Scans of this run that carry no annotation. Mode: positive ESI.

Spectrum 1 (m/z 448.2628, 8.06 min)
207.1024: 33, 243.1559: 38, 275.1459: 42, 280.1221: 21, 295.2120: 28, 298.0919: 45, 310.0806: 983, 311.0985: 212, 312.0854: 96, 312.2003: 22, 322.1106: 29, 324.0598: 24, 326.0568: 31, 332.0923: 21, 336.1342: 41, 350.0757: 53, 360.1665: 20, 362.1083: 47, 364.1021: 26, 376.1117: 147, 377.1076: 23, 379.1657: 41, 388.1988: 51, 397.1978: 73, 398.2035: 45, 402.1705: 28, 411.2263: 45, 415.2174: 142, 416.2004: 101, 420.2134: 262, 421.1979: 43, 429.2067: 40, 430.2035: 999, 431.1465: 221, 432.1013: 37

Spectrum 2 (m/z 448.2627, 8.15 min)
145.0997: 56, 159.1214: 58, 179.0853: 195, 187.1880: 50, 191.0574: 79, 211.0857: 170, 215.1499: 50, 243.0502: 68, 298.0529: 48, 310.0865: 944, 311.1041: 217, 312.0665: 237, 323.0566: 51, 324.1082: 48, 348.0061: 50, 350.1650: 51, 351.1505: 57, 376.1266: 98, 379.2104: 170, 388.1703: 46, 397.2000: 909, 398.2693: 176, 399.2654: 73, 401.1130: 49, 411.2396: 67, 412.1680: 71, 413.1937: 52, 415.1924: 681, 416.2205: 361, 417.1488: 104, 420.1216: 266, 421.0382: 59, 429.2133: 224, 430.1570: 999, 431.1545: 276, 433.1789: 479

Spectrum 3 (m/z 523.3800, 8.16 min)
185.0712: 30, 219.0939: 59, 233.1064: 30, 234.0867: 29, 247.1070: 23, 263.1480: 28, 283.0776: 34, 311.1407: 28, 315.2300: 65, 327.0859: 22, 360.1781: 336, 360.9582: 50, 361.2389: 23, 365.1889: 53, 368.2432: 26, 372.0220: 39, 376.1756: 158, 377.0127: 40, 379.1724: 25, 409.4420: 25, 410.1493: 579, 411.1512: 130, 424.1879: 368, 425.1732: 97, 452.3149: 23, 453.1274: 27, 460.2102: 48, 478.2670: 170, 479.1077: 49, 495.2121: 999, 496.2390: 322, 497.2136: 32, 504.1446: 63, 505.1618: 57, 506.1595: 38, 507.1829: 26

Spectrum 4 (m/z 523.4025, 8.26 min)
234.0940: 45, 261.1063: 53, 283.0317: 38, 311.1160: 89, 312.1512: 45, 315.1433: 66, 345.1114: 33, 359.4113: 28, 359.7412: 40, 360.1846: 355, 361.2620: 51, 365.1660: 34, 368.1654: 32, 376.1456: 131, 377.1800: 45, 379.1600: 46, 408.7659: 23, 410.1365: 414, 411.0895: 142, 423.3977: 40, 424.1694: 734, 425.1721: 196, 426.2130: 45, 438.2011: 30, 460.1161: 44, 461.2157: 22, 478.1893: 252, 479.2112: 126, 494.5552: 31, 495.2321: 999, 496.2678: 291, 497.2571: 61, 504.1500: 74, 505.1470: 38, 506.0772: 48, 507.2130: 36

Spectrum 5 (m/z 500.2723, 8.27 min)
235.0281: 32, 256.0822: 287, 257.1024: 56, 287.0404: 20, 394.1194: 91, 418.1436: 39, 436.2065: 51, 440.1902: 22, 446.2368: 21, 454.2148: 91, 455.1999: 54, 456.1755: 438, 457.1967: 127, 464.2004: 30, 465.1697: 45, 466.2350: 40, 481.1657: 28, 482.2112: 999, 483.2228: 318, 484.2707: 41

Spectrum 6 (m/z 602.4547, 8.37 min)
198.1256: 91, 300.1784: 178, 302.1456: 63, 312.1253: 89, 364.1752: 59, 366.1770: 74, 368.1900: 420, 378.1551: 227, 379.1782: 74, 396.1568: 97, 402.2343: 113, 414.1850: 231, 415.2006: 58, 432.2328: 954, 433.2097: 291, 434.2438: 80, 470.2676: 716, 471.2426: 306, 472.2789: 552, 473.3010: 176, 482.2100: 96, 484.2747: 92, 501.2704: 83, 502.2162: 86, 516.1714: 137, 528.2129: 239, 534.1802: 266, 546.1959: 999, 547.1248: 248, 547.3260: 65, 548.1995: 90, 566.2706: 437, 567.2563: 138, 583.2087: 244, 584.2269: 587, 585.1947: 211

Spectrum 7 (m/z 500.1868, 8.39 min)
207.0983: 32, 217.0237: 34, 234.1556: 37, 235.1199: 54, 249.0376: 35, 251.0682: 30, 256.0969: 343, 257.0427: 66, 258.0736: 36, 262.1318: 51, 266.0986: 32, 302.1188: 29, 328.0756: 39, 339.0545: 39, 340.0262: 53, 341.1516: 37, 393.1289: 33, 394.0491: 28, 425.1048: 34, 432.2428: 27, 434.2383: 30, 437.1535: 31, 454.1656: 66, 455.2170: 81, 456.1733: 721, 457.1795: 188, 463.1618: 43, 464.2599: 128, 469.1514: 35, 476.0957: 27, 480.2090: 78, 481.1995: 118, 481.7365: 26, 482.2024: 999, 483.1788: 397, 484.2208: 26

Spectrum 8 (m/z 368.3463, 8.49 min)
130.1247: 78, 144.0740: 127, 186.0390: 22, 198.1016: 909, 199.0984: 107, 200.1207: 84, 207.0982: 66, 256.1453: 33, 298.1285: 106, 299.2300: 40, 300.1252: 999, 301.0513: 75, 312.1246: 618, 313.1200: 97, 349.2072: 31, 351.1728: 48

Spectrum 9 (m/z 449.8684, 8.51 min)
227.0719: 47, 292.0632: 46, 298.0942: 30, 310.1077: 111, 311.1272: 22, 338.1730: 24, 380.1710: 46, 381.2065: 21, 400.2059: 21, 404.2241: 22, 413.2530: 110, 414.1775: 41, 416.1635: 205, 417.2004: 70, 418.1722: 130, 419.1678: 20, 430.2051: 69, 431.2389: 117, 432.1768: 999, 433.1870: 281

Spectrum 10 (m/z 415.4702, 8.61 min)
115.0726: 61, 117.0261: 30, 119.1306: 999, 120.1240: 105, 127.0234: 46, 133.0964: 175, 144.0842: 20, 144.9801: 33, 147.1012: 34, 151.1028: 48, 164.9724: 33, 187.0362: 24, 201.1351: 22, 247.0105: 63, 258.9192: 24, 277.0896: 153, 278.1106: 25, 279.0974: 72, 292.0394: 21, 294.1468: 23, 295.0605: 342, 296.0905: 38, 370.1056: 23, 371.2483: 190, 372.1196: 37, 388.0608: 35, 397.1900: 200, 398.1794: 42

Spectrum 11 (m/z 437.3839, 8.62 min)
159.0333: 94, 180.1089: 108, 198.0911: 117, 200.0533: 95, 217.0841: 66, 220.9279: 128, 242.9347: 106, 248.0874: 86, 261.1155: 88, 267.0571: 68, 273.1789: 67, 279.0842: 77, 285.2406: 147, 296.0602: 168, 300.0231: 61, 303.0505: 999, 304.1342: 289, 309.9870: 105, 311.1157: 67, 312.1896: 410, 325.1489: 101, 336.2275: 75, 337.2717: 77, 367.1473: 61, 368.2240: 386, 374.1466: 93, 377.0890: 123, 390.2206: 64, 391.1861: 75, 392.2054: 105, 392.6588: 94, 404.1097: 75, 418.2196: 169, 419.1472: 194, 420.2111: 250, 421.0085: 187

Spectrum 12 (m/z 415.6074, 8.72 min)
119.1095: 864, 120.0836: 88, 133.0898: 237, 147.1160: 452, 151.0250: 50, 161.1311: 176, 165.1136: 532, 175.1475: 109, 179.0382: 510, 193.1747: 54, 197.0576: 226, 203.2045: 617, 215.1312: 55, 217.1015: 43, 221.1760: 119, 245.1455: 71, 247.1302: 52, 249.1313: 43, 259.0761: 113, 277.0574: 60, 295.0580: 244, 296.1452: 52, 318.1472: 43, 337.1354: 51, 353.2029: 65, 355.2232: 137, 363.1765: 154, 371.2053: 87, 373.2422: 951, 381.2437: 353, 383.0557: 46, 388.1562: 129, 389.1595: 50, 396.2250: 51, 397.2741: 181, 399.1865: 999

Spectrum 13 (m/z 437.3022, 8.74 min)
198.1221: 47, 221.0415: 42, 233.1365: 44, 241.1734: 51, 248.0830: 48, 280.1093: 48, 296.0939: 536, 297.0783: 126, 299.0429: 59, 300.1140: 122, 301.1723: 42, 303.0541: 127, 304.0601: 50, 310.0738: 999, 311.0941: 154, 312.1160: 86, 328.0422: 93, 335.1146: 43, 367.1678: 59, 368.1680: 254, 369.1513: 62, 377.0666: 47, 391.1672: 68, 393.1362: 47, 399.1760: 52, 400.3358: 52, 401.2016: 43, 403.1987: 43, 408.2581: 50, 409.0995: 57, 417.1549: 116, 418.1783: 747, 419.1885: 262, 420.1835: 85, 421.1029: 55, 421.3019: 72

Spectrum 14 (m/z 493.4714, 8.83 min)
219.1058: 47, 247.1610: 46, 267.1436: 29, 295.1318: 63, 301.1906: 88, 302.1670: 29, 346.1415: 371, 347.1351: 46, 349.1735: 80, 394.1542: 812, 395.1404: 177, 396.1362: 26, 422.1708: 48, 448.2358: 155, 449.2196: 90, 450.2383: 31, 465.2442: 999, 466.2390: 199

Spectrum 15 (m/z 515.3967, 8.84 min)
198.2412: 34, 223.0778: 25, 251.2387: 39, 265.0812: 31, 283.2422: 26, 297.0812: 31, 306.9629: 65, 340.1992: 121, 345.9937: 37, 355.0877: 44, 368.2306: 72, 375.2717: 26, 396.1606: 106, 397.1844: 48, 398.1066: 34, 399.1781: 31, 402.1157: 36, 415.2321: 52, 415.9904: 29, 417.2030: 26, 425.0569: 51, 443.1472: 44, 444.0599: 78, 444.1912: 38, 458.2548: 31, 459.2161: 43, 459.9911: 31, 469.7419: 32, 480.3217: 29, 487.2360: 999, 488.1947: 290, 488.4891: 25, 495.2844: 29, 496.5268: 28, 497.0508: 39, 504.6157: 38

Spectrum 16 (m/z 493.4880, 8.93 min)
219.1235: 58, 247.0860: 55, 267.1105: 65, 273.2863: 38, 295.1075: 58, 296.0685: 32, 301.1903: 119, 346.1595: 384, 347.1439: 74, 349.1967: 62, 350.1824: 52, 394.1383: 999, 395.1418: 248, 422.1826: 47, 447.1962: 34, 448.2079: 224, 449.2521: 71, 464.4636: 26, 465.2406: 978, 466.2088: 219

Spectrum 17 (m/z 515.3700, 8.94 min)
189.0843: 45, 195.1155: 30, 209.1010: 42, 233.9198: 29, 249.0794: 38, 253.0910: 54, 287.1454: 35, 292.2719: 32, 297.2401: 33, 320.0973: 46, 324.0220: 45, 344.1214: 81, 345.0582: 56, 346.1362: 71, 363.7408: 41, 368.1981: 67, 380.0799: 48, 396.1378: 107, 398.0229: 43, 415.1194: 50, 416.1479: 52, 424.2138: 44, 445.1782: 47, 448.1751: 75, 465.4040: 32, 468.1943: 31, 469.9679: 63, 471.1832: 34, 479.1270: 54, 480.1664: 65, 487.2240: 999, 488.2348: 277, 489.2765: 72, 496.2019: 72, 497.1365: 57, 498.2651: 58

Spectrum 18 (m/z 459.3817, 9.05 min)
131.1031: 155, 143.1865: 42, 145.0931: 100, 147.1359: 57, 149.0881: 105, 155.1134: 79, 157.1151: 33, 159.1126: 133, 161.1327: 43, 173.1465: 63, 177.0517: 487, 178.0889: 48, 187.1856: 226, 188.1374: 50, 191.1272: 54, 195.0693: 73, 197.1394: 322, 203.1224: 42, 205.1217: 44, 215.1359: 568, 216.1476: 74, 233.1586: 686, 234.1496: 78, 247.1254: 200, 248.1450: 41, 265.1617: 354, 313.1345: 41, 345.1512: 64, 381.1470: 43, 408.6852: 134, 409.1353: 430, 410.1129: 47, 427.1445: 999, 428.1196: 132, 441.1479: 326, 442.2062: 112

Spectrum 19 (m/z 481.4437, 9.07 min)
217.0100: 100, 217.9855: 27, 255.1096: 51, 257.1444: 60, 265.0424: 29, 287.1356: 762, 288.0958: 141, 295.2034: 38, 305.1515: 951, 306.1984: 128, 307.1435: 26, 309.1025: 62, 327.0820: 21, 359.1707: 48, 399.1031: 36, 403.1536: 175, 404.1172: 62, 409.1636: 26, 411.1635: 25, 437.2260: 999, 438.1994: 202, 439.1156: 40

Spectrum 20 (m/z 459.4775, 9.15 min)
131.1633: 133, 133.0820: 44, 145.0902: 63, 147.0490: 51, 149.0902: 70, 155.1437: 93, 159.0802: 89, 161.1293: 65, 173.1499: 114, 177.0290: 239, 185.1595: 55, 187.1284: 206, 188.1011: 48, 197.1097: 225, 215.1132: 554, 216.0652: 72, 229.1464: 43, 233.1099: 562, 234.0774: 60, 235.0331: 38, 247.1055: 175, 265.1328: 144, 346.1342: 49, 381.0733: 41, 391.1949: 63, 407.8483: 64, 408.7036: 123, 409.1357: 611, 410.1013: 137, 423.1738: 178, 426.6561: 109, 427.1485: 999, 428.2025: 292, 441.1760: 989, 441.9472: 50, 442.1767: 88

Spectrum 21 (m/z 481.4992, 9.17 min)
215.2010: 22, 217.0043: 96, 255.1213: 28, 287.1161: 495, 288.1181: 77, 305.1387: 999, 306.1802: 186, 307.1342: 21, 309.0745: 35, 359.1790: 31, 403.1506: 100, 405.1865: 27, 409.1355: 33, 437.1747: 488, 438.1143: 82, 450.1753: 22, 463.2499: 31, 465.2097: 33

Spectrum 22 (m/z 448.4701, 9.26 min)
278.0663: 36, 279.0889: 24, 280.0861: 67, 292.0966: 125, 293.0295: 47, 296.0782: 31, 298.0239: 34, 310.0620: 511, 311.0856: 112, 324.0962: 219, 325.1242: 41, 348.1752: 35, 349.1031: 41, 350.1516: 22, 388.1368: 41, 389.1037: 21, 398.1919: 77, 415.1960: 35, 416.1529: 550, 417.1042: 129, 420.1971: 57, 430.1687: 999, 431.1934: 350, 432.1255: 50

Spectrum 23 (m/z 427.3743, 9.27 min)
123.0739: 61, 125.1417: 145, 128.1234: 90, 129.1175: 149, 131.0420: 155, 141.0903: 125, 143.0787: 159, 145.0467: 72, 155.0772: 166, 157.1269: 85, 158.8998: 128, 159.1302: 131, 169.0827: 97, 171.0958: 135, 173.1149: 162, 176.9963: 122, 187.0866: 59, 189.1770: 59, 197.1645: 413, 198.0482: 80, 205.1671: 69, 215.1574: 380, 218.9592: 73, 233.0882: 999, 233.9756: 130, 237.0218: 124, 240.1153: 63, 285.1468: 44, 287.1470: 62, 372.1468: 43, 379.2149: 52, 381.1403: 150, 407.9665: 38, 409.1460: 407, 410.1054: 55, 410.3470: 48

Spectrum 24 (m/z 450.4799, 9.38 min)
295.0229: 39, 296.0847: 39, 298.0804: 34, 310.0932: 999, 311.0721: 222, 312.0895: 28, 324.1014: 184, 325.0624: 34, 349.0724: 23, 350.1003: 43, 351.1315: 22, 352.1472: 41, 362.1187: 20, 418.1799: 27, 422.2125: 84, 423.2229: 20, 432.1189: 59

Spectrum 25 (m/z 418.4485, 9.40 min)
135.1224: 32, 282.1158: 42, 284.1109: 83, 296.0804: 630, 297.0674: 135, 310.0956: 999, 311.0611: 191, 312.0358: 32, 324.0964: 212, 325.0600: 61, 338.1248: 240, 339.1202: 37, 348.1371: 25, 362.0938: 203, 363.1051: 62, 390.1440: 297, 391.1534: 73, 400.2006: 25

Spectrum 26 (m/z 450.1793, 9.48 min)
153.1742: 20, 237.1529: 31, 241.1622: 24, 255.2019: 23, 259.1780: 24, 287.2134: 25, 295.1656: 21, 296.0429: 35, 297.1151: 22, 298.1469: 46, 310.0880: 999, 311.1172: 207, 315.2125: 33, 324.0721: 222, 325.1009: 32, 336.1418: 25, 338.0820: 27, 350.1758: 34, 352.0994: 29, 381.2229: 21, 399.2020: 27, 413.2339: 51, 417.2263: 25, 418.2067: 23, 422.2185: 66, 430.1848: 112, 431.2122: 151, 432.2223: 82, 433.2175: 25

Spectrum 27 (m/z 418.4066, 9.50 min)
135.0365: 24, 254.0554: 24, 268.0854: 24, 282.1681: 42, 284.0452: 96, 296.0530: 641, 297.0809: 144, 310.0985: 999, 311.0998: 165, 312.0613: 26, 324.1268: 214, 325.0560: 30, 338.1439: 217, 339.1425: 24, 362.1011: 207, 363.1138: 37, 376.1079: 39, 377.1467: 29, 390.1519: 267, 391.2355: 55, 400.1352: 36

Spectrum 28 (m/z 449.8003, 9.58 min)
295.1255: 24, 296.0516: 50, 298.0384: 26, 310.0944: 999, 311.1187: 171, 324.0923: 342, 325.1204: 91, 350.1003: 33, 352.1091: 23, 362.1724: 24, 418.1183: 30, 422.2258: 64, 430.1392: 40, 431.2529: 52, 432.2345: 60

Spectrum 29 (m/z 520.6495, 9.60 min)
184.0678: 999, 185.0497: 71, 337.2387: 73, 344.0847: 20, 374.3181: 20, 408.0960: 47, 476.1262: 23, 493.3264: 51, 502.3074: 753, 503.2342: 195, 504.3212: 32

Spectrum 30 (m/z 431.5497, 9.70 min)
133.1015: 52, 135.1720: 25, 147.1242: 59, 161.1407: 49, 179.0432: 276, 180.0482: 33, 189.1714: 26, 191.0179: 136, 203.2203: 221, 204.2350: 56, 209.0148: 21, 211.0957: 210, 219.1090: 34, 221.1144: 37, 223.0733: 22, 251.1228: 28, 353.2226: 39, 363.2656: 37, 381.2068: 158, 382.1468: 45, 399.2208: 359, 400.2299: 95, 413.2228: 195, 414.2609: 47, 417.1954: 999, 418.2146: 207, 419.1851: 22

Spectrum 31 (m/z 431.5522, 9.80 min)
119.1495: 38, 133.1337: 50, 147.1766: 53, 161.1776: 42, 175.1475: 35, 179.0395: 244, 180.1408: 42, 191.0947: 163, 192.0527: 22, 201.0630: 25, 203.1597: 245, 204.1682: 97, 209.0133: 20, 211.0836: 251, 212.1051: 34, 221.1807: 52, 223.0876: 31, 245.1164: 28, 251.2029: 31, 338.3315: 21, 353.1943: 32, 363.1993: 73, 371.3263: 32, 381.2328: 197, 382.1944: 45, 399.2252: 428, 400.2222: 111, 413.2838: 183, 417.2180: 999, 418.2177: 292, 419.2394: 33

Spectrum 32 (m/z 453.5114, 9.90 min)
218.0389: 256, 219.0441: 27, 232.0272: 48, 233.0098: 123, 245.0419: 40, 313.3443: 20, 406.1705: 62, 407.1987: 55, 421.2350: 81, 422.2419: 52, 438.2104: 999, 439.1997: 294, 440.1924: 28

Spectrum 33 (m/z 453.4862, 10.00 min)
218.0348: 223, 232.0254: 50, 233.1235: 81, 234.0641: 26, 245.0309: 83, 267.9753: 31, 269.0732: 24, 406.1929: 58, 421.2034: 117, 422.2202: 44, 423.1775: 26, 437.4494: 20, 438.2122: 999, 439.2232: 230, 440.2305: 34

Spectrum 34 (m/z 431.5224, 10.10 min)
133.1348: 47, 147.1122: 60, 161.1322: 90, 175.1899: 39, 179.0855: 255, 180.0828: 20, 189.1513: 21, 191.1011: 113, 203.2047: 289, 204.1479: 48, 209.0278: 32, 211.0661: 280, 212.1919: 28, 221.2016: 31, 335.2447: 23, 353.2557: 33, 363.1758: 33, 381.2051: 170, 382.1992: 61, 399.2368: 237, 400.1503: 75, 412.3653: 21, 413.2317: 226, 414.2377: 36, 417.2325: 999, 418.2114: 237, 419.2764: 41

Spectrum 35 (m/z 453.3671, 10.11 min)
218.0094: 225, 232.1068: 78, 233.0222: 129, 245.0438: 41, 313.2459: 184, 406.1700: 130, 421.1935: 87, 422.1915: 27, 435.8406: 61, 436.2292: 406, 438.2166: 999, 439.2035: 183, 440.1939: 44

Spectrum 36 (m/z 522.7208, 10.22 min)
184.0520: 999, 185.0573: 47, 339.2985: 50, 504.3204: 879, 505.3065: 217, 506.2793: 40

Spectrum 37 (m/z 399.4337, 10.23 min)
145.1156: 28, 171.1008: 29, 179.0529: 39, 199.0655: 415, 203.1118: 27, 207.0532: 36, 209.0217: 35, 210.0842: 53, 211.1468: 36, 225.1153: 32, 227.0552: 31, 230.0344: 29, 243.0644: 127, 254.1158: 47, 294.1153: 27, 299.1207: 999, 299.9906: 62, 301.1779: 27, 317.2097: 44, 320.0813: 26, 329.9001: 33, 330.2492: 81, 352.3036: 62, 354.2267: 44, 355.0222: 28, 362.1181: 32, 369.7097: 33, 373.8655: 61, 378.0840: 43, 379.3466: 42, 380.2787: 26, 381.1538: 70, 381.3088: 61, 382.0527: 32, 383.1314: 70, 397.8344: 41

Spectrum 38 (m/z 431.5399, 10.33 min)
133.1121: 55, 147.1257: 103, 161.1365: 55, 175.1089: 29, 179.0791: 233, 189.1916: 27, 191.0892: 122, 192.1638: 21, 193.0332: 26, 203.2183: 214, 204.1261: 27, 211.0869: 226, 212.0793: 28, 221.2122: 29, 223.0227: 33, 251.1423: 33, 353.2526: 24, 363.2591: 28, 371.2023: 27, 381.2239: 155, 382.1974: 34, 399.2220: 347, 400.1913: 87, 401.1878: 23, 413.2801: 140, 414.2299: 35, 415.2476: 23, 417.2252: 999, 418.2133: 198, 419.2697: 24

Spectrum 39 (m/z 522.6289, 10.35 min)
184.0227: 999, 267.0977: 66, 287.0969: 95, 288.0667: 43, 312.1896: 54, 320.9906: 54, 337.1637: 45, 339.2952: 96, 346.1530: 104, 347.1219: 43, 350.1791: 41, 355.0898: 40, 377.1762: 68, 389.7424: 43, 391.2587: 94, 409.1531: 103, 424.0872: 108, 425.1575: 48, 431.1396: 44, 435.1169: 40, 436.0848: 72, 443.1921: 352, 444.2643: 72, 461.2889: 48, 463.1465: 98, 475.5664: 53, 476.2122: 86, 478.3318: 63, 495.2308: 130, 496.2639: 60, 503.2640: 93, 504.3122: 940, 505.3721: 285, 505.7375: 88, 506.3005: 105, 506.9881: 49

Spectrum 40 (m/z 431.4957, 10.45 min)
119.0696: 21, 147.1334: 71, 149.1781: 30, 161.1572: 32, 175.1575: 28, 179.0649: 250, 180.1004: 53, 191.1051: 102, 203.1707: 287, 204.1723: 29, 211.0594: 215, 212.0464: 35, 221.2219: 38, 223.1003: 22, 243.1045: 24, 251.1193: 25, 306.0845: 25, 310.3104: 70, 311.1389: 24, 353.2082: 38, 363.2116: 63, 371.2896: 22, 381.1965: 205, 382.2284: 89, 399.2020: 352, 400.2053: 120, 413.2594: 160, 414.2873: 41, 417.2085: 999, 418.2631: 237, 419.2341: 40

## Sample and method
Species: Fungi
Acquired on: amaZon X
Preparation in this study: Crude extracts of fungal strains in pure culture analysed by UPLC-ESI-MS/MS on an amaZon X ion trap.
Setting: root endosphere isolate
Method: UPLC-ESI-MS/MS, amaZon X
Material: crude extract of pure fungal culture
Title: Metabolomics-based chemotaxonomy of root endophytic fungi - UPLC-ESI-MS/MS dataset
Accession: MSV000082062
